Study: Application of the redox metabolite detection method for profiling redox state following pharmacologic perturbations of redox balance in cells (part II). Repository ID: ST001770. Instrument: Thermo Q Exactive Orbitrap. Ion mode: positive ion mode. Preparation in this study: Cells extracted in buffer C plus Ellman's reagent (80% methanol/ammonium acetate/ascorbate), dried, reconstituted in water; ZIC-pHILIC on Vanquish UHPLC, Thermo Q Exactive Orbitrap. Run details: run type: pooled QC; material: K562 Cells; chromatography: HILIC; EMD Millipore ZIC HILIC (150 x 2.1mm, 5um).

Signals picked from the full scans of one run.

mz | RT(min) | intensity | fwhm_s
218.948 | 18.16 | 1.5e5 | 85
296.925 | 18.16 | 1.2e5 | 147
119.085 | 18.16 | 1.2e5 | 22
159.117 | 18.16 | 1.2e5 | 278
164.930 | 18.20 | 3.1e5 | 247
162.929 | 18.20 | 1.7e5 | 243
151.112 | 18.20 | 7.5e4 | 263
146.159 | 18.20 | 7.1e4 | 20
362.897 | 18.20 | 6.9e4 | 92
287.221 | 18.20 | 5.0e4 | 208
172.152 | 18.23 | 7.2e4 | 46
163.075 | 18.31 | 6.6e4 | 260
146.171 | 18.31 | 6.4e4 | 11
154.086 | 18.31 | 6.4e4 | 239
120.023 | 18.31 | 5.5e4 | 31
149.117 | 18.31 | 5.5e4 | 41
212.105 | 18.31 | 5.0e4 | 22
181.939 | 18.38 | 7.7e4 | 22
621.442 | 18.38 | 6.4e4 | 15
102.013 | 18.38 | 5.4e4 | 177
136.950 | 18.42 | 1.0e5 | 219
223.063 | 18.42 | 5.2e4 | 149
161.096 | 18.45 | 2.0e5 | 530
144.927 | 18.45 | 9.3e4 | 171
146.159 | 18.49 | 6.4e4 | 15
123.117 | 18.49 | 4.9e4 | 160
202.921 | 18.53 | 2.6e5 | 99
186.912 | 18.53 | 2.4e5 | 33
140.971 | 18.53 | 2.4e5 | 46
186.944 | 18.53 | 1.2e5 | 96
242.914 | 18.53 | 5.3e4 | 9
141.091 | 18.53 | 5.1e4 | 39
226.904 | 18.56 | 2.8e5 | 15
180.964 | 18.56 | 2.0e5 | 33
266.896 | 18.56 | 1.9e5 | 11
268.893 | 18.56 | 1.9e5 | 31
308.885 | 18.56 | 1.8e5 | 13
374.856 | 18.56 | 1.6e5 | 11
484.895 | 18.56 | 1.5e5 | 13
147.162 | 18.56 | 1.2e5 | 280
332.868 | 18.56 | 1.2e5 | 11
226.936 | 18.56 | 1.1e5 | 22
292.907 | 18.56 | 1.1e5 | 11
206.943 | 18.56 | 6.7e4 | 41
358.879 | 18.56 | 5.8e4 | 11
169.122 | 18.56 | 5.6e4 | 254
378.904 | 18.56 | 5.2e4 | 9
168.946 | 18.60 | 9.1e5 | 11
414.849 | 18.60 | 1.1e5 | 11
546.793 | 18.60 | 9.4e4 | 13
482.823 | 18.60 | 8.5e4 | 9
146.159 | 18.60 | 7.6e4 | 22
586.786 | 18.60 | 7.5e4 | 9
444.851 | 18.60 | 6.4e4 | 11
480.821 | 18.60 | 6.2e4 | 11
652.757 | 18.60 | 5.8e4 | 9
398.840 | 18.60 | 5.8e4 | 22
398.872 | 18.60 | 5.8e4 | 28
418.871 | 18.60 | 5.3e4 | 13
531.815 | 18.64 | 8.7e4 | 11
130.957 | 18.74 | 4.8e5 | 6
582.271 | 18.74 | 9.8e4 | 15
84.081 | 18.74 | 8.2e4 | 6
215.223 | 18.74 | 7.0e4 | 269
212.032 | 18.78 | 8.2e5 | 36
166.975 | 18.78 | 2.9e5 | 36
128.914 | 18.78 | 2.3e5 | 9
959.754 | 18.78 | 1.1e5 | 6
312.907 | 18.78 | 8.6e4 | 6
158.096 | 18.78 | 7.9e4 | 265
128.947 | 18.82 | 1.0e6 | 13
128.961 | 18.82 | 2.1e5 | 9
128.948 | 18.85 | 8.9e5 | 21
711.755 | 18.85 | 3.8e5 | 21
509.849 | 18.85 | 3.2e5 | 23
128.945 | 18.85 | 3.0e5 | 21
234.927 | 18.85 | 2.7e5 | 9
371.881 | 18.85 | 2.0e5 | 21
252.025 | 18.85 | 1.7e5 | 32
761.793 | 18.85 | 1.6e5 | 11
296.050 | 18.85 | 1.6e5 | 17
307.895 | 18.85 | 1.3e5 | 10
129.154 | 18.85 | 1.2e5 | 9
316.187 | 18.89 | 5.8e5 | 39
234.929 | 18.89 | 5.0e5 | 11
358.917 | 18.89 | 3.9e5 | 23
274.897 | 18.89 | 3.7e5 | 26
610.864 | 18.89 | 3.7e5 | 23
888.738 | 18.89 | 2.6e5 | 19
582.338 | 18.89 | 2.1e5 | 15
778.827 | 18.89 | 1.7e5 | 13
549.868 | 18.89 | 1.5e5 | 17
70.753 | 18.89 | 1.5e5 | 17
532.832 | 18.89 | 1.5e5 | 17
615.310 | 18.89 | 1.4e5 | 17
84.963 | 18.89 | 8.9e4 | 13
77.641 | 18.89 | 8.7e4 | 15
499.827 | 18.92 | 1.1e6 | 17
707.810 | 18.92 | 1.0e6 | 17
665.819 | 18.92 | 9.7e5 | 17
623.827 | 18.92 | 9.1e5 | 19
466.841 | 18.92 | 9.0e5 | 17
605.791 | 18.92 | 8.4e5 | 21
687.801 | 18.92 | 8.1e5 | 15
634.819 | 18.92 | 7.7e5 | 19
128.960 | 18.92 | 7.0e5 | 26
398.884 | 18.92 | 6.9e5 | 21
718.801 | 18.92 | 6.6e5 | 23
780.801 | 18.92 | 6.4e5 | 19
583.809 | 18.92 | 6.0e5 | 21
645.810 | 18.92 | 4.9e5 | 19
667.792 | 18.92 | 4.9e5 | 19
950.737 | 18.92 | 4.9e5 | 17
870.701 | 18.92 | 4.7e5 | 19
864.783 | 18.92 | 4.6e5 | 19
866.755 | 18.92 | 4.3e5 | 19
678.768 | 18.92 | 4.3e5 | 11
954.683 | 18.92 | 4.3e5 | 17
674.836 | 18.92 | 4.2e5 | 17
751.773 | 18.92 | 4.0e5 | 19
811.801 | 18.92 | 3.8e5 | 19
917.765 | 18.92 | 3.5e5 | 17
793.764 | 18.92 | 3.1e5 | 15
128.993 | 18.92 | 2.9e5 | 9
773.755 | 18.92 | 2.4e5 | 19
990.754 | 18.92 | 2.1e5 | 19
795.737 | 18.92 | 1.9e5 | 19
822.740 | 18.92 | 1.9e5 | 15
102.974 | 18.92 | 1.8e5 | 19
526.830 | 18.92 | 1.7e5 | 19
425.365 | 18.92 | 1.6e5 | 17
970.744 | 18.92 | 1.6e5 | 11
234.822 | 18.92 | 1.2e5 | 23
77.642 | 18.92 | 1.0e5 | 15
75.200 | 18.92 | 9.8e4 | 13
497.855 | 18.96 | 1.1e6 | 21
539.846 | 18.96 | 1.1e6 | 19
906.774 | 18.96 | 1.1e6 | 17
519.838 | 18.96 | 9.4e5 | 21
561.827 | 18.96 | 9.2e5 | 17
466.855 | 18.96 | 8.8e5 | 21
212.935 | 18.96 | 8.8e5 | 23
603.819 | 18.96 | 8.0e5 | 19
928.756 | 18.96 | 8.0e5 | 17
601.846 | 18.96 | 7.9e5 | 15
696.819 | 18.96 | 7.7e5 | 19
844.773 | 18.96 | 7.6e5 | 19
528.855 | 18.96 | 7.2e5 | 19
749.800 | 18.96 | 7.1e5 | 15
685.827 | 18.96 | 7.1e5 | 19
413.859 | 18.96 | 6.9e5 | 17
727.819 | 18.96 | 6.9e5 | 13
771.783 | 18.96 | 6.7e5 | 13
559.855 | 18.96 | 6.5e5 | 17
643.837 | 18.96 | 6.2e5 | 19
833.783 | 18.96 | 5.9e5 | 17
813.774 | 18.96 | 5.9e5 | 23
800.810 | 18.96 | 5.9e5 | 23
729.792 | 18.96 | 5.6e5 | 21
875.774 | 18.96 | 5.2e5 | 15
802.783 | 18.96 | 5.1e5 | 21
274.894 | 18.96 | 5.0e5 | 23
694.846 | 18.96 | 4.6e5 | 21
625.800 | 18.96 | 4.5e5 | 13
884.792 | 18.96 | 4.4e5 | 19
886.764 | 18.96 | 4.3e5 | 15
932.701 | 18.96 | 4.2e5 | 19
837.726 | 18.96 | 4.1e5 | 15
824.765 | 18.96 | 4.1e5 | 19
762.764 | 18.96 | 4.1e5 | 15
855.765 | 18.96 | 3.8e5 | 19
815.746 | 18.96 | 3.8e5 | 15
968.774 | 18.96 | 3.8e5 | 23
853.791 | 18.96 | 3.3e5 | 11
910.721 | 18.96 | 3.2e5 | 23
517.864 | 18.96 | 2.9e5 | 21
784.742 | 18.96 | 2.7e5 | 13
700.766 | 18.96 | 2.7e5 | 17
908.744 | 18.96 | 2.7e5 | 13
948.764 | 18.96 | 2.6e5 | 13
719.301 | 18.96 | 2.5e5 | 13
976.663 | 18.96 | 2.3e5 | 11
689.773 | 18.96 | 2.2e5 | 19
939.746 | 18.96 | 2.1e5 | 15
866.723 | 18.96 | 2.1e5 | 11
624.329 | 18.96 | 2.0e5 | 9
157.083 | 18.96 | 2.0e5 | 23
937.773 | 18.96 | 1.9e5 | 11
531.330 | 18.96 | 1.7e5 | 9
467.357 | 18.96 | 1.6e5 | 17
761.292 | 18.96 | 1.6e5 | 13
70.754 | 18.96 | 1.6e5 | 13
571.348 | 18.96 | 1.5e5 | 17
510.850 | 18.96 | 1.5e5 | 9
635.320 | 18.96 | 1.5e5 | 11
84.963 | 18.96 | 1.4e5 | 13
657.303 | 18.96 | 1.4e5 | 9
73.196 | 18.96 | 1.2e5 | 19
845.274 | 18.96 | 1.2e5 | 9
865.285 | 18.96 | 1.1e5 | 9
72.757 | 18.96 | 1.1e5 | 17
823.293 | 18.96 | 1.1e5 | 15
80.085 | 18.96 | 8.4e4 | 13
80.084 | 18.96 | 6.7e4 | 15
612.836 | 18.99 | 1.1e6 | 17
550.837 | 18.99 | 8.0e5 | 21
413.872 | 18.99 | 7.8e5 | 21
791.792 | 18.99 | 6.8e5 | 17
360.877 | 18.99 | 6.6e5 | 21
594.801 | 18.99 | 6.5e5 | 19
656.801 | 18.99 | 6.1e5 | 19
455.864 | 18.99 | 6.0e5 | 17
477.845 | 18.99 | 5.5e5 | 19
740.783 | 18.99 | 4.9e5 | 19
128.914 | 18.99 | 4.3e5 | 21
128.961 | 18.99 | 4.1e5 | 19
769.810 | 18.99 | 4.0e5 | 19
848.718 | 18.99 | 3.8e5 | 19
897.755 | 18.99 | 3.7e5 | 15
531.831 | 18.99 | 3.1e5 | 19
835.755 | 18.99 | 2.9e5 | 15
340.860 | 18.99 | 2.7e5 | 23
464.856 | 18.99 | 2.7e5 | 17
590.855 | 18.99 | 2.2e5 | 17
320.904 | 18.99 | 2.1e5 | 23
509.348 | 18.99 | 1.8e5 | 11
677.311 | 18.99 | 1.8e5 | 17
919.737 | 18.99 | 1.8e5 | 21
781.302 | 18.99 | 1.6e5 | 21
542.320 | 18.99 | 1.5e5 | 17
765.739 | 18.99 | 1.4e5 | 17
898.257 | 18.99 | 1.3e5 | 9
827.740 | 18.99 | 1.2e5 | 11
332.868 | 18.99 | 1.0e5 | 11
253.931 | 18.99 | 1.0e5 | 15
235.011 | 18.99 | 1.0e5 | 15
709.783 | 19.03 | 3.9e5 | 23
128.991 | 19.03 | 3.5e5 | 15
447.347 | 19.03 | 2.2e5 | 21
655.328 | 19.03 | 1.6e5 | 6
616.813 | 19.03 | 1.5e5 | 15
286.928 | 19.03 | 9.7e4 | 24
128.963 | 19.06 | 1.9e5 | 11
895.783 | 19.06 | 1.4e5 | 9
261.120 | 19.06 | 1.2e5 | 28
235.080 | 19.06 | 1.1e5 | 19
572.821 | 19.10 | 2.1e5 | 9
119.085 | 19.10 | 1.9e5 | 113
484.895 | 19.10 | 1.5e5 | 17
308.885 | 19.10 | 1.4e5 | 26
256.058 | 19.10 | 1.3e5 | 15
268.893 | 19.10 | 1.2e5 | 24
731.763 | 19.10 | 1.2e5 | 11
817.716 | 19.10 | 1.1e5 | 11
128.938 | 19.10 | 1.1e5 | 13
374.857 | 19.10 | 1.1e5 | 13
959.754 | 19.10 | 8.4e4 | 13
102.055 | 19.10 | 8.1e4 | 9
656.829 | 19.10 | 7.3e4 | 9
234.907 | 19.13 | 2.4e5 | 9
365.126 | 19.13 | 1.8e5 | 24
296.051 | 19.13 | 1.4e5 | 15
234.901 | 19.13 | 1.4e5 | 9
162.953 | 19.13 | 8.6e4 | 13
186.944 | 19.13 | 6.9e4 | 17
610.182 | 19.13 | 6.8e4 | 37
128.949 | 19.17 | 6.2e5 | 11
128.993 | 19.17 | 2.1e5 | 11
707.262 | 19.17 | 1.5e5 | 17
582.272 | 19.17 | 1.2e5 | 22
186.912 | 19.17 | 1.2e5 | 24
266.896 | 19.17 | 6.9e4 | 22
98.984 | 19.17 | 5.1e4 | 20
685.280 | 19.21 | 3.8e5 | 22
729.244 | 19.21 | 2.9e5 | 24
180.964 | 19.21 | 1.9e5 | 24
678.768 | 19.21 | 1.7e5 | 13
226.904 | 19.21 | 1.0e5 | 28
162.929 | 19.21 | 9.9e4 | 26
128.966 | 19.21 | 8.9e4 | 15
140.068 | 19.21 | 7.1e4 | 15
425.287 | 19.21 | 6.3e4 | 13
206.943 | 19.21 | 5.3e4 | 20
142.948 | 19.24 | 7.0e4 | 17
970.745 | 19.24 | 6.6e4 | 11
176.092 | 19.24 | 6.6e4 | 13
236.072 | 19.24 | 6.0e4 | 9
822.739 | 19.24 | 4.9e4 | 11
784.742 | 19.28 | 5.6e4 | 9
484.843 | 19.35 | 5.0e4 | 13
343.144 | 19.39 | 5.4e5 | 43
652.766 | 19.39 | 8.9e4 | 9
146.159 | 19.39 | 6.4e4 | 52
146.171 | 19.39 | 5.0e4 | 15
290.884 | 19.42 | 7.7e5 | 11
356.855 | 19.42 | 5.1e5 | 9
396.848 | 19.42 | 4.4e5 | 9
462.820 | 19.42 | 2.7e5 | 9
568.783 | 19.42 | 2.1e5 | 9
502.812 | 19.42 | 1.8e5 | 9
334.873 | 19.42 | 1.5e5 | 9
418.856 | 19.42 | 1.0e5 | 9
84.911 | 19.42 | 9.6e4 | 22
250.891 | 19.46 | 9.7e5 | 11
184.920 | 19.46 | 4.8e5 | 11
372.829 | 19.46 | 3.7e5 | 9
412.822 | 19.46 | 2.8e5 | 9
343.645 | 19.46 | 2.0e5 | 37
224.912 | 19.46 | 6.8e4 | 9
340.267 | 19.46 | 5.0e4 | 20
266.865 | 19.50 | 8.4e5 | 9
306.857 | 19.50 | 5.4e5 | 11
444.770 | 19.50 | 1.7e5 | 9
268.863 | 19.50 | 9.5e4 | 9
146.171 | 19.50 | 5.9e4 | 11
240.142 | 19.50 | 5.7e4 | 31
313.175 | 19.50 | 5.0e4 | 26
84.044 | 19.50 | 4.9e4 | 15
200.894 | 19.53 | 5.7e5 | 13
322.831 | 19.53 | 4.7e5 | 11
404.777 | 19.53 | 2.4e5 | 9
284.837 | 19.53 | 2.1e5 | 13
460.744 | 19.53 | 1.5e5 | 9
542.689 | 19.53 | 1.5e5 | 9
366.821 | 19.53 | 1.4e5 | 9
324.829 | 19.53 | 1.1e5 | 9
202.892 | 19.53 | 8.4e4 | 11
344.839 | 19.53 | 7.0e4 | 9
203.183 | 19.53 | 6.3e4 | 26
123.040 | 19.53 | 5.9e4 | 26
169.133 | 19.53 | 4.8e4 | 37
282.839 | 19.57 | 1.0e6 | 13
78.956 | 19.57 | 6.2e5 | 24
338.805 | 19.57 | 4.5e5 | 13
420.751 | 19.57 | 2.1e5 | 13
382.795 | 19.57 | 2.1e5 | 11
340.803 | 19.57 | 1.5e5 | 11
476.718 | 19.57 | 1.4e5 | 11
482.751 | 19.57 | 1.2e5 | 13
520.708 | 19.57 | 1.2e5 | 11
544.752 | 19.57 | 9.6e4 | 11
582.707 | 19.57 | 9.5e4 | 9
606.751 | 19.57 | 8.3e4 | 9
422.749 | 19.57 | 7.7e4 | 13
478.715 | 19.57 | 7.6e4 | 9
620.663 | 19.57 | 7.5e4 | 9
560.661 | 19.57 | 7.0e4 | 11
682.661 | 19.57 | 6.9e4 | 9
444.795 | 19.57 | 6.6e4 | 13
644.707 | 19.57 | 6.5e4 | 13
384.793 | 19.57 | 6.4e4 | 11
522.706 | 19.57 | 6.3e4 | 9
160.895 | 19.57 | 6.2e4 | 11
160.908 | 19.57 | 5.9e4 | 13
80.954 | 19.57 | 5.2e4 | 13
223.063 | 19.57 | 5.1e4 | 35
96.928 | 19.61 | 8.1e5 | 9
558.663 | 19.61 | 1.2e5 | 13
161.904 | 19.61 | 1.0e5 | 22
782.619 | 19.61 | 7.5e4 | 11
720.618 | 19.61 | 6.7e4 | 11
160.894 | 19.61 | 6.4e4 | 22
322.857 | 19.61 | 4.9e4 | 13
169.122 | 19.61 | 4.8e4 | 30
398.769 | 19.64 | 4.5e5 | 22
360.813 | 19.64 | 2.0e5 | 22
536.682 | 19.64 | 1.9e5 | 30
622.725 | 19.64 | 1.7e5 | 22
574.637 | 19.64 | 1.6e5 | 31
438.723 | 19.64 | 1.6e5 | 24
660.681 | 19.64 | 1.5e5 | 33
492.691 | 19.64 | 1.4e5 | 30
798.592 | 19.64 | 1.3e5 | 31
636.637 | 19.64 | 1.1e5 | 33
494.690 | 19.64 | 1.1e5 | 24
600.680 | 19.64 | 1.0e5 | 20
500.723 | 19.64 | 9.9e4 | 24
662.680 | 19.64 | 9.4e4 | 31
462.767 | 19.64 | 8.4e4 | 22
526.690 | 19.64 | 7.4e4 | 24
762.635 | 19.64 | 7.1e4 | 31
838.545 | 19.64 | 6.6e4 | 31
738.590 | 19.64 | 6.3e4 | 31
288.006 | 19.64 | 5.7e4 | 30
162.905 | 19.64 | 5.3e4 | 17
262.855 | 19.64 | 5.2e4 | 24
936.504 | 19.64 | 5.1e4 | 26
354.779 | 19.68 | 7.3e5 | 24
436.725 | 19.68 | 4.0e5 | 24
176.868 | 19.68 | 3.3e5 | 20
260.857 | 19.68 | 2.7e5 | 22
218.865 | 19.68 | 2.6e5 | 24
356.777 | 19.68 | 2.5e5 | 28
498.725 | 19.68 | 2.1e5 | 30
560.725 | 19.68 | 2.0e5 | 26
460.769 | 19.68 | 1.9e5 | 22
400.767 | 19.68 | 1.7e5 | 20
598.681 | 19.68 | 1.6e5 | 33
251.054 | 19.68 | 1.6e5 | 37
736.592 | 19.68 | 1.3e5 | 31
